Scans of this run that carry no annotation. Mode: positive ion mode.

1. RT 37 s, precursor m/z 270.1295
peak_mz	relative abundance
84.0844	710
113.9646	528
121.0635	3745
132.0675	1287
141.0301	578
151.0592	544
153.0011	544
178.0824	528
225.1593	611
252.1237	10000

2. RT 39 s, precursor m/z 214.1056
peak_mz	relative abundance
84.9613	596
116.0686	3230
125.9881	2445
128.9511	784
142.9785	721
143.9901	878
167.1142	815
173.0845	1066
197.1306	1066
214.1050	10000

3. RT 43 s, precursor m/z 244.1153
peak_mz	relative abundance
84.0786	1132
120.0821	10000
154.0513	723
159.0988	786
166.0867	5532
185.0706	944
207.1414	975
215.1048	786
215.9367	755
244.1184	2170

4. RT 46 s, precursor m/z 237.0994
peak_mz	relative abundance
120.0819	560
126.0929	2241
149.0234	645
155.9754	560
166.0539	3193
172.0978	10000
194.1343	588
218.0922	1121
219.1473	728
220.0940	756

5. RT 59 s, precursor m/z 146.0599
peak_mz	relative abundance
75.0078	818
117.0584	667
118.0648	1091
127.0246	1152
128.0449	1484
131.9586	1030
134.0284	1061
140.0310	667
142.0392	697
146.0586	10000

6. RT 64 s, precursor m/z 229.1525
peak_mz	relative abundance
112.9899	2014
145.9266	2222
163.9380	4722
163.9778	2222
172.1009	2430
186.9595	3682
187.9618	2153
215.7934	2986
227.1154	2361
229.1559	10000

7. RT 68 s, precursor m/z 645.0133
peak_mz	relative abundance
140.0713	2689
263.0838	2258
389.8715	2581
420.9476	2258
461.2698	3118
477.2189	2258
601.5884	3011
604.0236	2474
606.2934	2258
645.0145	10000

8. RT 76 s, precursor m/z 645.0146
peak_mz	relative abundance
174.9132	2235
179.0278	2128
252.0240	2447
259.0178	2767
328.8842	3085
380.7542	4255
415.9966	2874
449.0339	2553
551.4995	3619
645.0145	10000

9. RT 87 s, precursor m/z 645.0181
peak_mz	relative abundance
188.0255	4806
353.0197	3377
371.1625	4285
432.1546	4547
554.8482	3896
599.8746	3116
605.9605	6233
618.0709	8699
641.4996	3116
645.0108	10000

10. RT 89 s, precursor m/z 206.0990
peak_mz	relative abundance
82.0100	554
130.0752	570
142.0417	806
143.0735	889
144.0837	554
146.0609	3506
147.0652	889
159.0941	1544
170.0595	889
188.0698	10000

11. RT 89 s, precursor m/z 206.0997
peak_mz	relative abundance
85.0505	494
95.0668	507
118.0660	444
132.0790	621
144.0798	2117
146.0595	5068
159.0918	925
170.0603	494
188.0720	10000
189.0716	1368

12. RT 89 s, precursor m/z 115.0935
peak_mz	relative abundance
79.0551	2710
90.9462	1864
96.0751	1695
115.0940	10000

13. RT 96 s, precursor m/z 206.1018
peak_mz	relative abundance
115.0536	459
118.0679	973
132.0837	398
142.0647	355
143.0739	551
144.0824	1285
146.0609	2668
159.0918	618
188.0710	10000
189.0738	1377

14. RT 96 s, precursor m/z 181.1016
peak_mz	relative abundance
103.0540	914
113.9665	708
121.0663	10000
124.0494	737
130.9770	620
159.9713	472

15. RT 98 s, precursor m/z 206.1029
peak_mz	relative abundance
118.0646	2463
132.0822	1522
143.0697	1356
144.0797	1398
146.0603	3904
147.0651	1004
159.0892	580
184.9695	476
188.0710	10000
189.0759	2649

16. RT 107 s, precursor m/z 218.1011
peak_mz	relative abundance
100.9929	794
101.0235	3301
118.0844	2729
143.9958	695
154.0879	2681
154.9447	794
172.0997	6924
173.0781	1017
176.1011	794
200.0925	10000

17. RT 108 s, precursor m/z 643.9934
peak_mz	relative abundance
283.0828	7805
520.0079	7319
522.0974	8538
571.6937	5609
590.5101	6828
599.9490	5609
618.9141	9757
626.0822	5609
640.9982	10000
641.5095	8538

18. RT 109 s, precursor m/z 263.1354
peak_mz	relative abundance
132.0808	470
144.0027	522
188.0694	470
200.0355	435
223.0304	557
234.0705	470
244.1197	435
261.0744	522
261.1335	10000
263.1373	3582

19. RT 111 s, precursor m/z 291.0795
peak_mz	relative abundance
84.0787	781
133.0153	1335
201.0756	932
203.0623	1033
205.0158	756
209.9541	706
239.0728	731
275.0994	806
289.0891	10000
291.0799	3904

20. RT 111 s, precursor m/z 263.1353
peak_mz	relative abundance
261.1305	10000
263.1364	2613

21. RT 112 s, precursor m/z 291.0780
peak_mz	relative abundance
114.0547	865
114.9720	865
159.0304	836
190.0912	1373
223.0247	1075
231.0797	2747
243.1488	1105
289.0577	2119
289.0880	10000
289.1205	1224

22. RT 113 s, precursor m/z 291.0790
peak_mz	relative abundance
107.0506	882
115.0063	749
168.0110	775
189.0404	855
214.9335	1043
221.0646	1150
231.0856	1150
265.0856	1070
288.9607	855
289.0903	10000

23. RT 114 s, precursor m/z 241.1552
peak_mz	relative abundance
89.0600	10000
90.0668	1860
91.0667	1099
133.0852	5664
134.0876	4377
177.1091	1311
178.1129	2008
196.1225	1121
239.1478	1184
241.1562	1311

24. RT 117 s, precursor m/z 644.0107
peak_mz	relative abundance
209.8262	728
272.9394	700
337.2010	728
413.1148	756
458.2213	1344
603.8972	952
640.9993	952
641.4954	1036
642.2557	756
644.0080	10000

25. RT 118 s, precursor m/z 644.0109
peak_mz	relative abundance
181.0522	1146
447.0582	805
469.1252	929
499.0285	1115
499.4991	991
517.4335	898
570.8220	867
595.0472	1332
640.9966	2817
644.0139	10000

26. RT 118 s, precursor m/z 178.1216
peak_mz	relative abundance
91.0534	606
116.0734	964
119.0471	1405
128.9527	606
131.0022	634
149.0261	854
150.0161	496
158.9628	606
175.0693	1047
178.1229	10000

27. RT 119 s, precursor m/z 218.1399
peak_mz	relative abundance
87.0445	5201
135.1109	5201
154.0838	4799
154.1202	5602
155.9943	5602
156.0475	5201
172.1297	10000
186.0741	8603
194.1335	7002
215.9731	7400

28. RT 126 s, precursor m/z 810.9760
peak_mz	relative abundance
126.0535	2629
138.0560	4871
168.0655	2708
170.0846	3828
188.0906	10000
189.0942	2605
236.0797	1484
421.1486	3020
608.2255	6250
609.2354	1641

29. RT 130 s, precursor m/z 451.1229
peak_mz	relative abundance
129.1027	487
142.9449	723
182.0780	487
231.1330	501
281.1140	501
290.0589	501
331.1732	1194
374.1327	590
413.2516	575
451.1241	10000

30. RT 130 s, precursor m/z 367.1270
peak_mz	relative abundance
163.0283	532
189.0402	491
207.0536	1342
233.0707	1725
251.0798	1284
277.0949	1700
321.1217	10000
322.1240	1284
365.1445	450
365.1782	556

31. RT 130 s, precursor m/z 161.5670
peak_mz	relative abundance
91.0234	941
100.9907	2097
113.0372	941
126.0444	10000
135.0451	807
139.0521	8979
143.0018	834
145.0152	1747
148.0551	4732
159.0378	645

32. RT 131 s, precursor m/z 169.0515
peak_mz	relative abundance
86.0981	1683
99.9552	1587
126.0430	2308
138.0385	1972
139.0546	5243
141.0468	1347
147.0365	5481
147.0585	2693
148.0727	1443
169.0518	10000

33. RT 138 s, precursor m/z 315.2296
peak_mz	relative abundance
127.0732	873
158.1169	10000
161.1243	582
186.0751	548
189.0460	668
197.0654	1078
233.9957	565
245.0328	634
284.1489	565
297.1100	599

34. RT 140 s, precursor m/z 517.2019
peak_mz	relative abundance
231.0422	944
233.0763	849
267.0902	1038
287.1400	873
316.0965	1108
419.2331	967
437.2297	6201
439.2458	944
499.1870	2429
517.2017	10000

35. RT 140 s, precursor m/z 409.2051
peak_mz	relative abundance
107.0484	723
145.0176	1379
163.0293	756
189.0395	837
207.0513	1593
233.0672	1774
251.0775	2332
365.1493	10000
366.1546	756
407.1942	1084

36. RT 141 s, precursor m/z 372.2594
peak_mz	relative abundance
89.0581	3938
133.0837	2659
177.1137	1072
193.0645	1628
195.1344	825
239.1572	990
327.2027	10000
328.2303	1072
370.1638	1134
372.2621	5957

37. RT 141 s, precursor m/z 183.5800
peak_mz	relative abundance
119.0033	752
126.0450	1219
139.0531	5217
141.9589	495
145.0152	825
148.0575	779
159.9709	880
161.0655	10000
163.0276	3116
181.0413	477

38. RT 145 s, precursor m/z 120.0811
peak_mz	relative abundance
78.9785	409
93.0720	1595
94.0650	506
103.0547	1770
120.0792	10000

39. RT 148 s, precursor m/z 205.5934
peak_mz	relative abundance
117.0375	1018
139.0521	2138
145.0170	4941
161.0650	7636
163.0290	2160
174.0733	735
181.0387	927
183.0769	10000
189.0429	3177
196.0843	611

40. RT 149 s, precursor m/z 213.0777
peak_mz	relative abundance
116.9641	784
125.9852	847
138.0332	1818
147.0383	3589
160.0472	2383
181.0701	847
182.0601	1317
191.0638	784
205.0170	2053
213.0785	10000

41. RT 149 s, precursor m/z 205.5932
peak_mz	relative abundance
100.9934	1077
126.0429	504
139.0529	3147
145.0170	3262
148.0585	543
161.0648	6267
163.0280	1796
181.0369	1192
183.0784	10000
189.0437	3875

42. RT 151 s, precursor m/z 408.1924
peak_mz	relative abundance
349.1836	6636
350.1873	1235
408.1919	10000

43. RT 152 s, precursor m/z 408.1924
peak_mz	relative abundance
349.1837	5712
350.1881	1129
408.1923	10000

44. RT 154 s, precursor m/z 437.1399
peak_mz	relative abundance
145.0894	583
173.1028	658
203.0655	564
207.0541	1071
277.0976	677
305.1133	583
349.1761	902
361.1109	564
435.2224	4211
437.1379	10000

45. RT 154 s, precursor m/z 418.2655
peak_mz	relative abundance
89.0608	2832
103.0397	10000
133.0867	2920
147.0624	2000
235.1198	2124
279.1434	2583
353.1830	4373
363.1647	6108
399.1847	5239
416.2119	5718

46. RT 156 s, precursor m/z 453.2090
peak_mz	relative abundance
189.0440	121
207.0543	114
233.0698	84
251.0771	119
259.1638	98
321.1205	98
393.2094	138
421.1536	86
451.2177	1962
453.2089	10000

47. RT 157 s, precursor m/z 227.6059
peak_mz	relative abundance
126.0459	1072
139.0515	1383
145.0175	1127
161.0656	4649
163.0301	1313
174.0714	1006
183.0791	5600
189.0449	2928
205.0919	10000
207.0532	2847

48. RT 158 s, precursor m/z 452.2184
peak_mz	relative abundance
393.2097	6566
394.2134	1095
452.2187	10000

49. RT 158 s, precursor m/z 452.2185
peak_mz	relative abundance
393.2100	5006
394.2133	921
452.2184	10000

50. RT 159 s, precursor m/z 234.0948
peak_mz	relative abundance
139.0549	1436
145.0175	1017
152.0609	1244
161.0653	2537
179.0007	873
181.0375	993
183.0800	1339
205.0928	2715
207.0549	801
234.0930	10000

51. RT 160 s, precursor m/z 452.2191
peak_mz	relative abundance
393.2094	5780
394.2122	801
452.2184	10000

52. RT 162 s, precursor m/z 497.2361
peak_mz	relative abundance
145.0160	76
233.0721	117
237.1346	83
251.0663	98
277.1003	148
288.2122	88
338.0578	91
445.3947	112
495.2484	329
497.2354	10000

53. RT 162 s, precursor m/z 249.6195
peak_mz	relative abundance
139.0522	1315
145.0182	1297
161.0639	3027
163.0286	1657
183.0778	2688
189.0434	2910
205.0918	3009
207.0545	4158
227.1042	10000
233.0697	3600

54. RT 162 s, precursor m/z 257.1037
peak_mz	relative abundance
89.0597	1720
138.0335	2559
147.0373	3108
160.0462	1268
179.0018	1377
182.0599	1484
204.0741	1753
205.0158	2473
249.0408	1602
257.1047	10000

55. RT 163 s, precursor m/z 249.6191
peak_mz	relative abundance
139.0545	1775
145.0172	1316
161.0670	3221
163.0282	2102
183.0784	2758
189.0447	4263
205.0918	4886
207.0535	3156
227.1050	10000
233.0695	3970

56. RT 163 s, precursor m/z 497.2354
peak_mz	relative abundance
437.2368	1403
438.2419	665
495.2420	8335
497.2361	10000

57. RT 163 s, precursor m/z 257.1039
peak_mz	relative abundance
138.0346	3855
147.0394	6543
160.0482	3479
179.0006	2026
182.0607	6738
204.0750	3767
205.0166	2512
235.0945	2335
249.0413	3833
257.1060	10000

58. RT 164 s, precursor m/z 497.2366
peak_mz	relative abundance
437.2355	1447
438.2430	251
495.2423	10000
497.2389	1987

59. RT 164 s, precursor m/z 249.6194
peak_mz	relative abundance
145.0185	1557
161.0656	4665
163.0293	2364
183.0791	2232
189.0430	2929
196.0850	1164
205.0922	2831
207.0547	2913
227.1052	10000
233.0687	4960

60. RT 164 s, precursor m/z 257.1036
peak_mz	relative abundance
138.0315	2415
146.0415	2817
147.0368	4621
160.0456	1830
161.0642	2440
174.0727	2091
189.0408	1506
205.0898	2103
249.0439	1493
257.1033	10000

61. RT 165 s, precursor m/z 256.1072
peak_mz	relative abundance
146.0420	1494
147.0372	1494
161.0652	2467
168.0564	2681
183.0793	1649
205.0926	2988
207.0581	1293
218.0979	1198
227.1057	1222
256.1070	10000

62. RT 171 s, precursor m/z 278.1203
peak_mz	relative abundance
138.0292	911
147.0397	2246
159.0497	2180
161.0645	1532
168.0540	1110
181.0627	1373
182.0549	978
226.0858	793
227.1009	925
278.1206	10000

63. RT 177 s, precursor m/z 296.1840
peak_mz	relative abundance
80.0544	1589
89.0598	10000
102.0677	2632
124.0814	3645
133.0854	9844
134.0895	699
146.0945	1390
155.0985	2458
177.1128	3423
221.1367	1428

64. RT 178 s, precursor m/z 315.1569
peak_mz	relative abundance
89.0609	381
145.0175	325
163.0269	379
189.0428	765
207.0551	885
233.0701	693
271.1314	350
277.0977	570
293.1448	1085
315.1570	10000

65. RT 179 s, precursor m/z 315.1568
peak_mz	relative abundance
89.0594	326
189.0426	482
196.0843	381
207.0535	684
233.0697	593
240.1143	378
251.0810	493
277.0980	531
293.1442	1515
315.1576	10000

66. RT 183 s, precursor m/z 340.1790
peak_mz	relative abundance
89.0608	273
133.0850	87
144.0761	147
177.1103	62
188.1062	79
233.0673	78
337.6754	177
338.1715	440
338.6729	63
340.1793	10000

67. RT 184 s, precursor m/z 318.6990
peak_mz	relative abundance
80.0550	1833
87.0461	409
89.0601	10000
102.0677	2935
124.0808	2054
133.0854	7344
146.0939	1249
155.0994	1918
177.1132	3389
221.1399	746

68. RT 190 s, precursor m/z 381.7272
peak_mz	relative abundance
89.0599	10000
133.0855	7189
144.0779	3791
166.0906	5049
177.1125	4293
188.1036	4536
210.1172	3396
221.1397	1590
373.2132	5165
373.7137	1639

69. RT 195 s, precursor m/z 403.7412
peak_mz	relative abundance
89.0591	8057
133.0863	10000
144.0776	2700
155.1002	1757
166.0898	2484
177.1129	5225
188.1042	1921
221.1392	1444
232.1318	1387
395.2260	2098

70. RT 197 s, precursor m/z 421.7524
peak_mz	relative abundance
87.0441	2046
89.0607	8091
103.0375	3501
133.0842	8569
177.1119	10000
199.1257	3296
221.1390	2181
406.2538	2023
414.7601	2068
420.2496	4524

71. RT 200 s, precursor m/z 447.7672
peak_mz	relative abundance
89.0590	8754
133.0860	10000
144.0778	4598
166.0909	7769
177.1119	9043
188.1044	7084
210.1166	4771
232.1277	4156
439.2538	9383
439.7565	4400

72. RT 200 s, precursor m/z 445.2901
peak_mz	relative abundance
89.0590	10000
103.0389	2053
133.0854	6514
166.0884	1669
177.1130	2705
210.1188	2139
428.2529	2942
439.2527	2866
443.2336	3069
443.7420	1615

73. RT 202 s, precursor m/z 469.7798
peak_mz	relative abundance
89.0606	10000
133.0864	8789
166.0913	3491
177.1130	4512
188.1036	3821
210.1168	3362
232.1316	3042
276.1549	2515
461.2664	8027
461.7715	2549

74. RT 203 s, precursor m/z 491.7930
peak_mz	relative abundance
89.0595	10000
133.0869	9697
166.0909	3982
177.1140	3604
188.1041	5464
210.1153	4133
232.1289	3286
254.1421	3147
483.2816	6992
483.7810	3022

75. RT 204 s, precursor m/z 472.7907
peak_mz	relative abundance
80.0542	1074
89.0596	7759
102.0689	1074
124.0808	1311
133.0855	10000
155.1003	2815
177.1128	4866
199.1249	2129
221.1390	1514
265.1642	1091

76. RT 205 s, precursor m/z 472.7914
peak_mz	relative abundance
80.0556	1414
87.0453	1670
89.0600	9785
124.0810	2377
133.0856	10000
134.0895	1304
155.0998	2998
177.1133	5708
199.1277	1439
221.1396	2317

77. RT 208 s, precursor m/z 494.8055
peak_mz	relative abundance
80.0543	1155
87.0427	1733
89.0595	8154
124.0829	1223
133.0852	10000
155.0996	4180
177.1123	4460
199.1267	1852
221.1427	1530
243.1481	1215

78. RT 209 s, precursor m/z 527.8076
peak_mz	relative abundance
87.0448	1407
89.0598	10000
133.0853	7993
144.0772	1719
177.1118	3857
188.1049	2114
199.1255	1263
210.1181	3152
221.1362	2350
525.2929	1179

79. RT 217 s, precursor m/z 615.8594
peak_mz	relative abundance
87.0449	2277
89.0591	8638
133.0857	10000
166.0901	2169
177.1112	3684
188.1039	1901
210.1161	1740
232.1292	2084
276.1582	2793
604.3663	1482

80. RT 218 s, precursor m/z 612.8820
peak_mz	relative abundance
89.0594	5781
133.0870	6914
177.1127	5859
221.1386	2773
344.1696	4167
468.2460	5562
469.2491	2512
593.3336	5259
594.3303	2383
611.3400	10000

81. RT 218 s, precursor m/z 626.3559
peak_mz	relative abundance
89.0590	2395
133.0856	3154
177.1140	2705
221.1402	1080
615.3640	1301
623.0317	10000
623.8727	2140
624.0327	2448
624.3691	1934
626.3495	7534

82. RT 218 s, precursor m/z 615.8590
peak_mz	relative abundance
89.0585	7891
133.0859	10000
166.0888	3123
177.1123	5376
188.1021	2455
210.1136	2920
221.1381	3286
345.1745	3711
469.2453	2354
613.3714	2109

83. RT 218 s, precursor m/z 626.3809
peak_mz	relative abundance
89.0597	4243
133.0872	4844
155.1002	1188
177.1135	2101
221.1376	1541
243.1530	1775
623.0315	10000
623.8772	2710
624.0302	2321
624.3691	1223

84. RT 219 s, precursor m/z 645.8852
peak_mz	relative abundance
89.0590	4045
133.0862	6831
177.1129	3369
221.1400	1649
254.1484	2195
634.8987	2656
637.3766	2764
637.8802	2764
643.4045	1874
645.8865	10000

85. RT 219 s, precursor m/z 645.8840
peak_mz	relative abundance
89.0589	7983
133.0855	10000
144.0757	2568
177.1122	7007
221.1404	3137
634.8921	2861
637.3670	2881
637.8787	2788
643.4029	3247
645.8848	9521

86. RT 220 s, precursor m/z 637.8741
peak_mz	relative abundance
89.0598	10000
133.0868	9897
177.1136	5898
188.1074	2480
219.1247	2480
221.1367	4404
232.1318	2303
243.1550	3164
634.8964	2659
635.9058	2913

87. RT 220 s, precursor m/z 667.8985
peak_mz	relative abundance
89.0597	5527
133.0842	3782
144.0773	1433
177.1136	3606
656.9056	1949
657.4069	1979
659.3920	2008
665.4197	3081
665.9285	2096
667.8986	10000

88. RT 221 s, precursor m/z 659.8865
peak_mz	relative abundance
87.0486	2935
89.0584	8926
133.0866	10000
134.0910	1830
177.1138	6118
199.1237	2302
210.1195	4165
221.1354	3186
243.1532	1893
656.9152	1862

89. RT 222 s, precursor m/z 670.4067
peak_mz	relative abundance
89.0590	10000
124.0817	2832
133.0856	7465
155.0974	3451
177.1111	7581
221.1358	4868
265.1633	2243
309.1893	2537
667.8896	4513
668.4030	4277

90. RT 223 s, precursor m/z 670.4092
peak_mz	relative abundance
89.0602	8779
111.0729	2607
133.0876	10000
177.1084	4355
221.1400	4060
265.1679	4622
309.1928	2211
667.3821	2443
667.9133	3003
668.3866	2871

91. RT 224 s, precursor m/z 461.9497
peak_mz	relative abundance
80.0538	1327
87.0467	1599
89.0587	9053
90.0622	1196
102.0669	1990
124.0812	4473
131.0699	1521
133.0869	10000
155.0988	2834
177.1121	5996

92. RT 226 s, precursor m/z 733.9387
peak_mz	relative abundance
89.0588	4944
133.0869	2490
134.0906	2007
177.1141	3198
287.1645	1599
725.4198	1821
731.4560	8179
731.9637	3569
732.4161	1785
733.9418	10000

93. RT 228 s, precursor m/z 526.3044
peak_mz	relative abundance
89.0599	6064
133.0876	10000
144.0783	8569
177.1117	7319
188.0992	3171
210.1193	6167
221.1390	3450
232.1289	3379
519.3109	2578
520.9620	3901

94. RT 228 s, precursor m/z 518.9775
peak_mz	relative abundance
89.0601	10000
102.0709	2559
133.0849	8057
144.0774	5293
166.0901	5029
177.1129	3911
188.1033	4148
199.1174	1941
221.1398	5176
232.1405	1912

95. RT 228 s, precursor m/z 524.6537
peak_mz	relative abundance
89.0593	5840
102.0674	2825
133.0846	10000
144.0774	2856
146.0976	2729
155.0944	1904
166.0862	2603
177.1112	4348
188.1006	4316
199.1264	2158

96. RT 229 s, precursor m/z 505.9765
peak_mz	relative abundance
80.0550	1849
87.0452	1436
89.0589	7266
102.0684	1805
124.0813	2590
133.0856	10000
155.0993	4619
166.0923	1390
177.1138	5078
199.1225	3408

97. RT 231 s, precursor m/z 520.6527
peak_mz	relative abundance
87.0427	2102
89.0604	5630
102.0684	1328
124.0813	3091
133.0854	10000
144.0784	1377
146.0933	2463
155.1023	1908
177.1114	3599
221.1360	1281

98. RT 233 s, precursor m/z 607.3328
peak_mz	relative abundance
89.0588	1552
115.0758	1146
133.0876	2363
168.1068	1217
317.1512	1886
319.1636	1527
351.7092	1146
519.4084	955
589.2739	1862
607.3245	10000

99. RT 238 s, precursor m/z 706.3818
peak_mz	relative abundance
322.1685	2191
343.1656	2037
413.2275	1357
537.3026	1898
662.3859	10000
663.3942	5171
664.4011	1373
703.9396	1266
704.3581	1682
706.3860	7036

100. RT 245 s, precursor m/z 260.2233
peak_mz	relative abundance
88.0779	531
133.0635	597
168.0827	752
171.0655	775
205.1726	775
208.0788	620
214.2135	1261
238.9522	641
243.2139	663
260.2242	10000

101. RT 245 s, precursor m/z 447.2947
peak_mz	relative abundance
127.1108	315
191.1796	352
203.1042	695
205.7786	454
215.1256	296
415.1691	305
427.2476	482
430.3301	1306
431.3324	463
447.2932	10000

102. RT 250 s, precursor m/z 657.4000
peak_mz	relative abundance
161.1303	915
253.1467	1183
275.1791	1027
372.0493	1027
426.8981	870
427.2486	10000
428.2489	3684
429.2434	1227
453.0572	893
654.3749	938

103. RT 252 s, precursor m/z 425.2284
peak_mz	relative abundance
162.1029	404
185.1199	404
188.1030	606
214.0742	418
285.1316	433
333.9817	519
396.2382	491
422.2241	505
423.1935	577
425.2279	10000

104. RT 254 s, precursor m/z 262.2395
peak_mz	relative abundance
176.0195	810
178.0751	764
182.0687	1250
189.0881	810
214.2164	2778
221.1009	787
232.0973	787
233.1336	833
239.1118	2107
262.2377	10000

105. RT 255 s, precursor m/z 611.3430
peak_mz	relative abundance
150.0919	2478
151.0966	839
168.1021	8271
195.1388	686
275.1767	2581
291.1698	559
293.1857	10000
294.1823	2198
467.0141	521
611.3378	8184

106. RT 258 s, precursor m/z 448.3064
peak_mz	relative abundance
126.0971	1433
159.1182	1700
195.1344	2534
211.1424	1300
337.2576	1566
355.2616	2067
412.2889	1899
431.3328	1600
445.2714	1433
448.3093	10000

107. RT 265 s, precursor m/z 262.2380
peak_mz	relative abundance
81.0673	551
172.0763	551
180.0635	580
182.0756	729
214.2204	967
223.1149	595
230.1142	580
249.0882	565
249.1318	655
262.2362	10000

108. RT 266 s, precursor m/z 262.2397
peak_mz	relative abundance
89.0242	1096
138.1125	787
214.1115	1489
214.2100	3005
215.2167	1011
232.1294	815
233.0866	815
244.2050	815
257.1135	927
262.2415	10000

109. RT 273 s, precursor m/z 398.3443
peak_mz	relative abundance
165.9502	144
196.1202	159
231.2093	152
261.9251	140
334.0522	144
366.9918	226
380.3273	140
381.2266	148
396.3227	447
398.3413	10000

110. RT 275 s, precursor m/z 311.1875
peak_mz	relative abundance
81.0722	2646
137.0487	3967
151.0235	2729
156.1197	5125
204.1740	2729
251.1608	5291
293.2085	2314
295.2230	10000
296.2827	3308
309.2138	3471

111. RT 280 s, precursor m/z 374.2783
peak_mz	relative abundance
159.1181	790
213.1626	879
227.1798	461
239.1796	740
245.1530	936
254.2029	569
337.2506	631
355.2643	10000
356.2663	3110
374.2771	734

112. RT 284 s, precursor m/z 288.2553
peak_mz	relative abundance
88.0756	319
139.0220	380
149.0693	356
181.1267	417
191.1126	356
191.1810	417
229.1928	417
242.2476	2488
270.2430	784
288.2529	10000

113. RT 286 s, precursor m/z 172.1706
peak_mz	relative abundance
85.1016	719
93.0683	891
126.0938	753
134.0167	548
172.1691	10000

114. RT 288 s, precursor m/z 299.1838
peak_mz	relative abundance
119.0889	720
133.0647	720
161.1255	668
176.9021	771
184.8022	823
223.1810	771
257.2575	720
279.2396	823
283.2491	1003
299.1849	10000

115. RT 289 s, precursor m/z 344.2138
peak_mz	relative abundance
108.0934	683
141.0264	683
172.0389	625
185.0734	781
191.0355	625
201.1164	664
284.2008	683
309.2278	664
319.0819	722
344.2143	10000

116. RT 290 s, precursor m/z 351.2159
peak_mz	relative abundance
108.0575	629
171.1438	608
181.0885	797
229.2036	629
231.1408	839
266.1497	818
283.1203	629
309.1429	776
349.2002	713
351.2155	10000

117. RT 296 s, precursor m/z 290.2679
peak_mz	relative abundance
118.0915	791
123.0831	791
133.0648	876
135.1115	735
163.1494	848
233.1045	791
242.2484	10000
243.2503	2797
244.1615	791
251.1220	904

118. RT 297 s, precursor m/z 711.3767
peak_mz	relative abundance
341.1678	2456
343.1669	3801
413.2667	10000
443.1966	2690
460.2030	1754
461.2111	4299
568.2722	1754
586.2988	7544
709.3689	2076
711.3776	5732

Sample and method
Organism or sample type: Homo sapiens
Instrument: maXis
Study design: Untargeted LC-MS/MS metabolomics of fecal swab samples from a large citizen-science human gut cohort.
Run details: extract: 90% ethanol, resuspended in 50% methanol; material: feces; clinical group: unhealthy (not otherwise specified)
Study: AmericanGut3K dataset
MassIVE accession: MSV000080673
